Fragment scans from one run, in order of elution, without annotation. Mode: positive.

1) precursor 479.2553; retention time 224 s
89.060|85.34
95.051|13.22
111.119|13.46
129.055|14.15
133.086|43.37
139.005|13.22
173.081|14.85
177.116|16.23
199.096|40.83
217.105|39.66
253.089|16.93
261.129|13.22
287.145|15.07
311.159|13.68
443.126|16.01
476.245|100.00
476.740|54.27
477.239|25.99
477.740|16.23

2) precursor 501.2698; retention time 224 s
87.043|21.56
89.061|43.11
111.045|16.32
133.088|33.69
177.110|20.31
243.126|16.96
261.141|25.74
263.103|12.56
285.187|16.12
305.160|13.81
332.177|12.14
401.190|15.90
432.216|12.77
443.008|13.39
498.255|100.00
498.748|74.50
499.258|32.64
499.760|28.26

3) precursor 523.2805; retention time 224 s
87.042|38.58
89.058|75.51
124.074|34.23
133.087|79.89
173.078|35.88
177.111|33.70
217.106|41.86
263.112|31.52
305.149|33.16
386.175|32.61
393.199|31.52
417.731|34.78
425.169|31.52
520.263|68.47
520.773|61.42
521.267|100.00

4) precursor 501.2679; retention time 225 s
89.061|31.61
131.071|7.59
133.086|47.00
134.090|6.84
171.116|6.73
173.078|19.23
177.112|15.81
199.095|7.26
215.051|9.08
217.104|8.86
219.124|7.05
243.121|7.69
261.133|7.48
305.158|11.11
339.763|7.69
349.188|18.26
393.211|15.59
427.713|6.62
438.241|6.41
439.780|6.30
474.660|7.16
476.242|10.89
476.743|6.62
477.226|9.19
498.253|100.00
498.751|40.06
499.251|29.49
499.752|13.67

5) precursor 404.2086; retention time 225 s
136.070|56.96
180.099|64.96
235.075|56.96
325.022|63.97
348.880|58.00
379.684|72.95
393.199|86.97
401.197|97.93
401.693|100.00

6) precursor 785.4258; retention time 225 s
785.413|100.00

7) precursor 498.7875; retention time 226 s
89.060|83.48
95.049|27.93
133.085|100.00
177.114|36.03
181.025|22.90
195.095|28.27
199.100|24.91
217.102|71.38
218.109|24.24
239.151|26.26
243.124|22.90
261.132|50.50
305.146|26.26
331.173|19.19
349.187|43.42
393.210|38.03
417.196|22.55

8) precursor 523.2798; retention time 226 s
89.060|9.73
133.084|13.31
155.066|4.14
177.117|7.43
199.036|3.63
285.057|3.63
287.148|3.80
303.170|4.19
305.159|4.03
323.157|3.24
343.124|3.97
349.192|3.58
365.131|4.47
394.224|4.42
437.236|4.30
456.190|3.30
479.162|3.30
520.264|25.22
521.263|7.43
523.272|100.00

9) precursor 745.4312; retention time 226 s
87.043|5.82
282.141|4.73
742.328|5.82
742.393|17.46
743.412|8.15
745.422|100.00

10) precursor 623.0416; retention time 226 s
269.938|5.81
331.955|7.14
351.960|9.99
353.955|5.08
373.964|5.11
393.971|19.05
413.976|10.54
415.973|13.47
455.988|17.32
475.994|17.98
477.990|34.31
540.006|100.00
541.009|10.46
558.017|29.23
559.020|4.16

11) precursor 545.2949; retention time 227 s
133.085|27.84
155.074|14.43
261.134|40.25
299.111|14.93
306.153|17.98
349.180|35.96
393.217|25.31
415.196|16.95
437.237|16.95
451.192|15.94
485.058|20.00
542.274|82.51
542.779|100.00
543.266|34.92

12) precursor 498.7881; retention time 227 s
73.028|45.03
89.060|85.22
111.045|51.82
133.087|100.00
155.070|22.65
175.100|20.11
177.112|37.10
181.029|24.35
182.028|27.47
217.107|71.35
239.149|19.55
243.120|18.41
283.183|17.28
287.147|25.21
323.168|22.65
349.188|16.43
404.938|17.57
415.189|20.11
437.239|24.92
454.208|20.96
481.263|18.13
496.182|19.82

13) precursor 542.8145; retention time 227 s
87.044|33.00
89.059|67.00
133.088|100.00
199.097|56.50
217.105|66.50
305.156|47.98
327.140|29.98
349.186|51.48
363.183|31.99
523.139|29.98
541.286|28.49

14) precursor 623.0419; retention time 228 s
269.938|4.29
289.943|5.34
331.955|11.74
351.958|6.72
352.947|4.11
393.971|17.66
413.976|11.03
415.974|14.64
455.989|17.60
457.982|6.37
475.994|19.31
477.989|33.42
478.988|5.26
540.006|100.00
541.007|11.72
558.016|33.15
559.019|4.23

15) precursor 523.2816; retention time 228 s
87.044|11.50
89.061|65.87
95.052|9.88
111.044|7.25
133.086|52.26
137.059|8.38
155.071|25.25
177.114|27.63
195.119|9.12
217.108|14.38
261.130|40.26
283.172|8.63
287.168|10.50
305.158|19.25
309.133|11.38
349.185|30.25
350.187|9.50
393.154|7.50
393.208|28.64
411.218|8.75
437.233|21.51
438.249|9.88
459.209|9.75
481.257|7.25
512.280|13.63
520.267|100.00
520.761|70.13
521.266|56.88

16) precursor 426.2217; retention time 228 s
133.086|94.19
176.072|81.54
179.067|55.33
201.980|64.10
223.094|72.82
248.075|64.10
261.130|80.57
267.122|57.29
349.185|100.00
423.194|68.95
423.703|67.01

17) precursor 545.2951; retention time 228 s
89.060|61.33
113.060|14.42
132.104|16.34
133.085|81.96
155.074|41.12
175.095|16.82
177.112|38.70
193.094|19.48
199.097|15.15
243.123|33.64
261.133|42.07
283.177|31.00
287.151|19.96
305.163|24.52
331.179|21.64
349.193|25.24
371.222|23.55
493.998|20.19
542.279|100.00
542.785|33.90
543.220|19.24
543.285|41.82
543.768|16.58

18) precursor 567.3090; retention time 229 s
89.060|96.97
111.045|14.58
133.084|51.77
155.069|25.63
173.081|21.61
175.096|23.63
199.095|15.83
217.108|16.84
261.131|50.25
265.078|15.58
277.125|16.08
305.155|20.35
375.209|14.33
389.181|17.84
393.207|19.85
437.231|20.86
470.241|14.33
481.261|25.63
501.253|17.34
553.279|16.34
564.286|100.00
564.787|28.40
565.280|50.50

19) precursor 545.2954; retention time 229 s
87.046|13.24
89.060|47.92
111.044|10.24
131.070|6.41
133.087|21.24
138.062|4.47
155.072|13.24
173.077|8.00
177.110|8.59
195.125|5.18
199.095|8.47
217.105|14.65
239.151|5.42
243.123|8.83
261.132|25.36
285.131|6.89
287.148|6.30
305.159|6.24
327.169|4.94
347.164|4.83
349.182|8.06
393.213|16.19
437.237|8.95
503.234|4.53
542.278|100.00
542.780|53.16
543.275|23.42
543.767|5.65

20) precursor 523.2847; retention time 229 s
87.045|22.50
89.060|81.47
95.051|11.10
102.056|9.94
111.044|9.37
133.087|100.00
134.090|13.71
137.060|14.77
155.072|16.32
173.084|14.77
175.098|8.98
177.112|22.69
195.119|24.53
221.140|14.38
243.124|23.75
261.134|10.24
283.178|17.09
287.148|18.54
288.153|10.72
306.158|8.88
331.174|12.46
349.179|17.09
393.215|24.91
437.236|10.33
463.254|9.75
520.264|48.47
520.763|30.50
521.268|20.56

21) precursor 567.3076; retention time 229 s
89.061|6.13
90.063|1.90
129.055|1.88
133.086|6.93
177.116|1.40
217.103|4.25
239.151|1.62
240.154|2.11
243.121|1.90
261.134|2.87
349.181|3.70
393.210|2.59
415.227|1.78
437.225|2.30
438.240|1.76
481.261|2.52
496.205|1.54
529.148|1.38
553.274|2.14
556.303|1.78
564.294|13.23
564.793|11.29
565.235|1.76
565.286|5.56
565.791|4.09
567.299|100.00

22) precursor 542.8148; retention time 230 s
87.044|28.76
89.060|100.00
95.051|15.60
99.044|14.52
111.047|10.72
113.058|10.04
133.086|80.88
151.098|12.07
155.070|10.31
173.079|20.09
177.113|25.65
178.118|13.70
180.104|10.58
199.095|12.07
217.106|15.47
221.110|10.72
239.151|23.07
243.125|10.58
261.131|45.72
305.164|34.60
331.173|17.23
349.192|27.82
393.212|61.59
394.213|14.11
437.233|22.65
438.241|10.58
459.222|10.45
481.256|11.13

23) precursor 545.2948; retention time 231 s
87.043|12.47
89.060|47.07
95.047|4.93
111.044|13.50
131.072|4.99
133.087|62.74
151.097|5.17
155.071|11.56
157.086|5.05
173.080|10.52
175.096|6.14
177.111|22.09
195.121|6.93
199.097|7.06
217.105|15.09
243.123|12.11
261.132|22.51
287.148|12.41
305.157|17.52
349.185|22.99
371.222|5.72
375.201|7.24
393.215|15.88
437.232|14.72
520.266|6.87
542.277|100.00
542.777|72.94
543.278|36.98

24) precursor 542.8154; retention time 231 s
89.060|57.09
95.050|10.57
99.045|16.31
111.046|7.86
131.071|9.97
133.086|100.00
137.061|15.00
151.097|10.27
155.072|21.55
173.082|15.00
177.113|23.57
195.122|21.45
201.117|8.46
217.105|14.31
243.123|19.44
261.132|25.88
269.139|9.67
283.144|9.87
283.179|10.78
287.149|11.99
305.159|12.49
349.184|10.87
393.210|28.71
437.234|16.82
477.235|9.47
481.266|11.99
534.807|10.17
535.290|8.56

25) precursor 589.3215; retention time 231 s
89.059|16.64
133.086|26.26
155.069|10.32
175.098|10.32
177.111|16.64
180.101|9.85
217.108|15.82
243.117|7.15
261.135|16.41
305.163|18.87
341.171|8.91
345.143|14.88
349.184|24.96
371.169|8.21
375.204|7.03
393.199|13.01
438.246|6.92
481.273|8.44
529.247|8.56
545.284|7.15
558.018|18.63
564.291|7.62
567.798|8.91
575.775|7.85
586.304|100.00
586.810|32.35
587.297|22.62

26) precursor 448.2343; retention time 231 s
202.088|5.50
203.093|4.90
221.115|4.90
305.162|5.35
307.171|4.90
325.156|4.30
326.160|5.88
428.201|4.97
445.219|8.06
448.228|100.00

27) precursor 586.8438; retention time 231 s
89.060|93.10
133.088|100.00
175.094|18.84
177.114|44.32
217.105|19.37
243.118|24.41
261.130|33.42
287.149|26.00
305.157|38.22
306.159|18.57
327.205|19.11
331.170|16.45
349.187|15.66
393.210|29.45
437.246|23.08
476.672|17.52
481.263|26.54
482.259|17.25
553.267|23.61
558.003|17.78
562.192|17.25
565.327|15.40
578.296|21.76
584.275|15.92
585.302|19.11

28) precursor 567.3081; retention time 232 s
87.045|10.88
89.060|37.42
131.071|6.22
133.086|58.11
155.071|10.63
157.090|6.06
173.079|8.81
175.100|6.94
177.110|21.92
199.097|10.73
217.105|14.66
239.147|6.89
243.124|16.95
261.131|24.14
287.147|7.52
305.158|15.28
349.186|14.98
393.214|21.35
419.222|6.37
437.236|16.27
463.252|6.69
481.263|11.50
556.311|8.96
556.812|8.81
564.292|100.00
564.792|63.51
565.295|39.16
565.796|7.82

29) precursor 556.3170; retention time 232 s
87.044|10.22
89.060|67.68
111.045|25.93
129.055|7.62
131.070|8.73
133.086|100.00
155.071|13.29
173.080|23.89
175.100|9.20
177.113|46.56
195.125|8.64
199.098|9.67
217.105|16.46
243.120|14.78
261.131|17.19
283.176|9.30
305.157|25.10
347.175|7.15
349.184|25.46
350.189|8.55
393.211|49.44
394.220|10.60
437.223|10.69
472.044|8.27
477.227|11.24
481.270|9.85
521.271|8.46
523.268|7.25

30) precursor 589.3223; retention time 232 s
87.047|19.46
89.062|61.11
99.045|16.01
112.048|12.57
133.087|100.00
134.093|21.01
155.070|22.04
166.091|11.19
177.112|46.83
261.129|24.28
305.165|25.14
331.176|12.05
349.186|59.42
384.099|12.05
393.213|32.88
419.237|15.16
437.235|17.21
478.234|14.46
481.261|12.39
558.015|17.73
575.280|16.88
578.318|12.05
586.045|19.28
586.300|77.64
586.807|61.97
587.253|11.71
587.307|27.72
587.804|27.88

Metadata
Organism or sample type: Homo sapiens
MS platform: maXis
Preparation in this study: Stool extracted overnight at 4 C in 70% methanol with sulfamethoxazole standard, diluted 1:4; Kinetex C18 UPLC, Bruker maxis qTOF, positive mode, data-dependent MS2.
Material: feces
Clinical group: Crohn's disease
Data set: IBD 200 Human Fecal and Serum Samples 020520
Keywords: human, fecal, IBD
Accession: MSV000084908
